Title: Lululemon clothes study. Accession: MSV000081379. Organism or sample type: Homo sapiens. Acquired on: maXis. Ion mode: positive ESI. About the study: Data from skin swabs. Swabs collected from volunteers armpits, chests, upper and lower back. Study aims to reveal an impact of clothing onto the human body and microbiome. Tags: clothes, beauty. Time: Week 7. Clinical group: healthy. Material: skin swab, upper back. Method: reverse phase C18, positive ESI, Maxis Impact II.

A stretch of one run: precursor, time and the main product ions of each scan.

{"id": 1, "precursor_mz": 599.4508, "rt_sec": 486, "data": [[177.111, 2389], [311.300, 3452], [342.299, 1062], [346.787, 2654], [385.258, 1151], [475.100, 531], [579.371, 2124], [596.839, 1681], [596.878, 1681], [597.627, 1416], [599.449, 10000]]}

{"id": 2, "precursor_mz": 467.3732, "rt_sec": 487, "data": [[156.120, 2822], [175.134, 2017], [239.143, 2419], [268.821, 1532], [271.144, 1774], [278.822, 1774], [284.816, 1854], [300.849, 1774], [326.838, 2017], [422.484, 2017], [467.372, 10000]]}

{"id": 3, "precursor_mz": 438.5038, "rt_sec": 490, "data": [[131.004, 574], [162.905, 456], [204.887, 591], [242.279, 304], [243.300, 422], [244.292, 507], [268.302, 287], [270.322, 490], [303.847, 405], [308.213, 101], [369.372, 388], [382.854, 338], [399.781, 220], [434.388, 186], [435.094, 253], [435.260, 152], [435.526, 169], [435.742, 355], [436.957, 220], [438.504, 10000]]}

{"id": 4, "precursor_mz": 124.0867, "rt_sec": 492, "data": [[123.092, 3877], [123.966, 1361], [124.039, 2245], [124.087, 10000]]}

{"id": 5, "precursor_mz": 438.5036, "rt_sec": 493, "data": [[162.910, 243], [186.233, 174], [209.151, 243], [214.244, 347], [215.257, 208], [240.268, 347], [322.194, 417], [331.258, 347], [339.133, 434], [372.370, 451], [392.834, 330], [401.163, 156], [409.434, 243], [431.710, 174], [434.225, 434], [434.898, 226], [435.741, 504], [436.411, 174], [438.501, 10000]]}

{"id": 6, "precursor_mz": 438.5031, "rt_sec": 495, "data": [[162.905, 190], [181.012, 352], [186.223, 339], [240.877, 285], [241.725, 285], [242.279, 271], [263.069, 298], [270.325, 325], [399.414, 339], [418.971, 163], [422.275, 244], [431.748, 434], [436.208, 217], [436.433, 190], [436.528, 325], [438.504, 10000]]}

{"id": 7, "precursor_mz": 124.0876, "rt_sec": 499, "data": [[93.954, 1390], [124.088, 10000]]}

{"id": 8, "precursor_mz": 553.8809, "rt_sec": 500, "data": [[118.093, 2408], [214.166, 2129], [217.088, 1667], [229.915, 2037], [233.179, 1759], [281.846, 2037], [282.278, 2223], [286.270, 2686], [312.331, 2315], [313.190, 3149], [343.778, 1667], [355.241, 1945], [384.875, 2592], [385.254, 1945], [386.021, 2129], [466.226, 1667], [476.977, 2129], [507.334, 1945], [527.999, 1852], [536.558, 1945], [542.920, 2315], [553.884, 10000]]}

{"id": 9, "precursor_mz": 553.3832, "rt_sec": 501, "data": [[81.031, 1512], [115.104, 997], [117.085, 825], [173.146, 2130], [184.891, 825], [189.013, 825], [240.262, 928], [249.804, 1031], [299.279, 859], [326.239, 859], [337.332, 962], [339.288, 825], [357.218, 825], [454.959, 928], [485.833, 1031], [528.991, 928], [542.882, 962], [550.600, 1031], [550.645, 1100], [550.929, 997], [551.504, 1134], [553.382, 10000]]}

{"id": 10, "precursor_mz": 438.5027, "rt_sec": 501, "data": [[107.961, 497], [159.107, 372], [162.920, 479], [187.224, 390], [256.298, 266], [282.883, 497], [303.913, 301], [346.853, 177], [435.517, 266], [438.504, 10000]]}

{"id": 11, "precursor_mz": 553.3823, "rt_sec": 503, "data": [[81.031, 2087], [115.110, 2435], [117.091, 2347], [184.884, 2783], [190.909, 1826], [213.111, 2695], [231.195, 1565], [261.179, 2000], [268.261, 2522], [283.264, 1913], [286.266, 2869], [299.267, 2087], [311.263, 2869], [339.936, 1652], [342.773, 1652], [456.990, 2087], [462.306, 2087], [498.466, 2000], [537.487, 2695], [542.889, 2087], [551.399, 2695], [553.383, 10000]]}

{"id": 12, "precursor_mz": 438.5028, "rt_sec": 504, "data": [[177.047, 522], [195.015, 323], [207.176, 497], [390.776, 473], [408.773, 497], [424.314, 448], [436.257, 423], [438.501, 10000]]}

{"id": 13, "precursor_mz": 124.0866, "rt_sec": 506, "data": [[123.094, 2944], [124.038, 1986], [124.086, 10000]]}

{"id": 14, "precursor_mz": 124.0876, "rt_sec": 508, "data": [[123.099, 1105], [123.966, 1055], [124.055, 2412], [124.086, 10000]]}

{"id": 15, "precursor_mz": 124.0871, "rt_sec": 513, "data": [[96.080, 1200], [124.088, 10000]]}

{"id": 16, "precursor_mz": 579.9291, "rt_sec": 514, "data": [[115.105, 9092], [117.093, 10000], [162.910, 6968], [173.156, 8184], [174.153, 8184], [193.142, 6060], [214.166, 5757], [240.957, 5757], [243.148, 8184], [301.197, 8184], [324.346, 7578], [331.204, 6968], [366.140, 7271], [385.375, 8184], [414.425, 6968], [484.749, 6060], [489.897, 6665], [503.362, 5757], [563.456, 5757], [577.478, 7881], [577.938, 9092], [578.407, 9092]]}

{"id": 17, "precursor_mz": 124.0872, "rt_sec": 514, "data": [[85.001, 1522], [124.088, 10000]]}

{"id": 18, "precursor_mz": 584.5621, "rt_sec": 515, "data": [[114.066, 1497], [166.098, 1198], [190.893, 1917], [246.841, 1377], [248.245, 1257], [251.285, 1257], [256.834, 1976], [312.327, 1497], [316.292, 1737], [322.284, 1257], [415.440, 1018], [488.325, 1078], [501.393, 1198], [509.668, 958], [566.344, 1018], [567.548, 1317], [581.529, 1497], [582.144, 1138], [582.394, 10000], [582.574, 1377], [582.905, 4011], [584.559, 4250]]}

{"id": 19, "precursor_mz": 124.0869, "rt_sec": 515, "data": [[85.079, 2192], [124.086, 10000]]}

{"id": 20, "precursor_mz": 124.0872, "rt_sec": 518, "data": [[123.092, 3027], [123.884, 459], [124.088, 10000]]}

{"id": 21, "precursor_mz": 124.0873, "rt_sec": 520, "data": [[97.074, 1152], [124.087, 10000]]}

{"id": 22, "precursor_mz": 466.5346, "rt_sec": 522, "data": [[203.070, 897], [214.105, 897], [312.844, 726], [425.272, 812], [466.535, 10000]]}

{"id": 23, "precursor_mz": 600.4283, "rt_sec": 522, "data": [[81.032, 4661], [115.112, 6270], [117.091, 5679], [127.070, 3052], [159.135, 2203], [173.153, 10000], [175.135, 2542], [176.126, 2203], [189.131, 2288], [204.130, 2627], [231.198, 2542], [233.172, 3982], [256.256, 2712], [311.217, 2288], [354.355, 2795], [366.259, 3052], [396.776, 2288], [446.306, 2712], [447.287, 2373], [465.348, 2712], [545.353, 3220], [598.438, 2795]]}

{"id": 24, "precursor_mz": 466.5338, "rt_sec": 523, "data": [[173.168, 1302], [226.213, 1135], [226.953, 672], [275.067, 924], [296.875, 840], [352.783, 883], [362.833, 798], [466.533, 10000]]}

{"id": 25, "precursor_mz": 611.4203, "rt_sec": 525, "data": [[81.031, 695], [115.115, 725], [117.089, 1027], [121.957, 665], [173.156, 1268], [231.191, 755], [233.175, 936], [245.083, 815], [249.199, 815], [259.047, 725], [268.794, 755], [385.089, 634], [427.319, 725], [488.342, 695], [514.702, 695], [543.410, 665], [594.564, 876], [598.756, 967], [600.433, 936], [608.960, 1118], [609.047, 815], [611.423, 10000]]}

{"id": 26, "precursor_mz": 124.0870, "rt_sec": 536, "data": [[123.093, 1495], [123.962, 776], [124.041, 720], [124.087, 10000]]}

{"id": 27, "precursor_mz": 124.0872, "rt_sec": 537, "data": [[123.050, 850], [123.085, 450], [124.088, 10000], [124.126, 675]]}

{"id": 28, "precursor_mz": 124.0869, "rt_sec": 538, "data": [[123.092, 892], [124.036, 2229], [124.088, 10000]]}

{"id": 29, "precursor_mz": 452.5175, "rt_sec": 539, "data": [[226.947, 1835], [312.327, 2018], [319.231, 2477], [391.344, 2202], [431.032, 1467], [437.331, 2018], [450.481, 1743], [452.518, 10000]]}

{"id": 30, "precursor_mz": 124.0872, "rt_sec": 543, "data": [[107.062, 1061], [124.087, 10000]]}

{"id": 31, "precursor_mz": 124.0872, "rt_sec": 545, "data": [[92.441, 1118], [124.088, 10000]]}

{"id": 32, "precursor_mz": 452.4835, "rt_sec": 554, "data": [[124.090, 1154], [202.894, 807], [218.919, 692], [226.956, 961], [228.212, 615], [256.266, 807], [268.262, 577], [284.302, 615], [286.994, 500], [382.861, 1115], [415.342, 1192], [452.482, 10000]]}

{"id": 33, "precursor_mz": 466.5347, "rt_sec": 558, "data": [[80.947, 1608], [107.070, 2262], [158.129, 1548], [162.009, 1370], [216.920, 1131], [257.137, 1428], [270.321, 893], [271.320, 1310], [278.014, 357], [280.893, 1190], [298.098, 1428], [306.829, 1071], [422.360, 1310], [460.002, 1190], [463.506, 952], [464.120, 1012], [464.309, 893], [464.433, 595], [464.482, 1786], [464.513, 2500], [466.531, 10000]]}

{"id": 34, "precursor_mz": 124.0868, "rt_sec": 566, "data": [[123.090, 1943], [123.962, 588], [124.086, 10000], [124.128, 614]]}

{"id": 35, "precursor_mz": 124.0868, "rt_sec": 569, "data": [[83.054, 848], [124.087, 10000]]}

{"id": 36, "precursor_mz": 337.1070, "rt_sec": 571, "data": [[82.945, 886], [161.020, 2025], [170.030, 1266], [173.058, 1266], [198.866, 1076], [337.104, 10000]]}

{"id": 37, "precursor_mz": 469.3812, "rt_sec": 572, "data": [[82.947, 1087], [169.983, 1666], [204.984, 1957], [211.039, 1884], [265.144, 1449], [287.177, 1377], [298.855, 1957], [303.074, 1884], [466.488, 1522], [466.540, 1740], [467.224, 1449], [467.536, 5942], [469.378, 10000]]}

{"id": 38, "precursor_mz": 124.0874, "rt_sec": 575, "data": [[123.052, 696], [123.090, 1652], [124.087, 10000], [124.119, 782]]}

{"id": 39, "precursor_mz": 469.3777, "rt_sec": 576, "data": [[138.908, 1765], [216.920, 1912], [256.272, 1396], [258.246, 1691], [287.170, 1103], [288.173, 2279], [301.004, 1323], [354.835, 1617], [359.012, 1985], [399.987, 1985], [402.920, 1765], [424.344, 2059], [452.372, 1396], [464.769, 1177], [466.500, 3162], [466.517, 2354], [466.530, 1912], [467.357, 2133], [467.536, 6470], [467.565, 1985], [469.378, 10000]]}

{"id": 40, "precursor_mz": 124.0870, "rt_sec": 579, "data": [[123.094, 1010], [123.964, 473], [124.039, 1262], [124.088, 10000]]}

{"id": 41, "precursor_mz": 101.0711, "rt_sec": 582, "data": [[100.079, 2233], [101.046, 1964], [101.072, 10000], [101.106, 2142]]}

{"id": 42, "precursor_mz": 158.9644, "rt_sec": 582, "data": [[90.976, 10000], [117.957, 2288], [158.961, 1780]]}

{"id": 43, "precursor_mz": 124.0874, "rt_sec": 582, "data": [[123.093, 942], [124.015, 1025], [124.064, 984], [124.087, 10000], [124.113, 1025]]}

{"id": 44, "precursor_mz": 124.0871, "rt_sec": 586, "data": [[123.089, 1382], [123.875, 1219], [123.953, 651], [124.039, 2195], [124.086, 10000], [124.148, 1301]]}

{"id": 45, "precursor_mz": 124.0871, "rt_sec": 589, "data": [[123.092, 3037], [123.156, 548], [123.966, 1309], [124.035, 1097], [124.057, 1266], [124.086, 10000]]}

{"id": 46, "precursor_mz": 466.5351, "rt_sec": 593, "data": [[80.951, 1367], [90.972, 1439], [115.112, 1079], [173.155, 2230], [226.935, 2517], [231.196, 1655], [242.288, 1295], [256.953, 1367], [258.995, 1583], [260.973, 1007], [298.115, 1511], [298.906, 1655], [352.799, 1870], [355.814, 1726], [401.079, 1439], [411.192, 1798], [464.523, 1007], [464.789, 863], [464.965, 935], [465.000, 1583], [466.533, 10000]]}

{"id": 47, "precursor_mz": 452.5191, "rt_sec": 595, "data": [[140.079, 1610], [158.963, 1219], [188.124, 683], [205.001, 1268], [216.917, 683], [226.947, 878], [242.285, 927], [250.912, 1073], [251.118, 1122], [256.288, 1268], [283.831, 634], [318.981, 927], [384.183, 829], [452.519, 10000]]}

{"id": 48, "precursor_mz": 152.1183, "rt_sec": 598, "data": [[109.078, 3940], [110.079, 3940], [115.964, 5454], [116.097, 1970], [134.942, 3789], [148.960, 3789], [152.119, 10000]]}

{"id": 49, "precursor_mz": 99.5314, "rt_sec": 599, "data": [[83.994, 3779], [88.006, 3901], [88.023, 10000], [91.012, 4634], [91.028, 3901], [93.954, 4023], [97.010, 8535], [97.031, 2927]]}

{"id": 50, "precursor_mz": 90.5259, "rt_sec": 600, "data": [[79.002, 9165], [79.016, 10000], [88.018, 10000], [88.597, 1666]]}
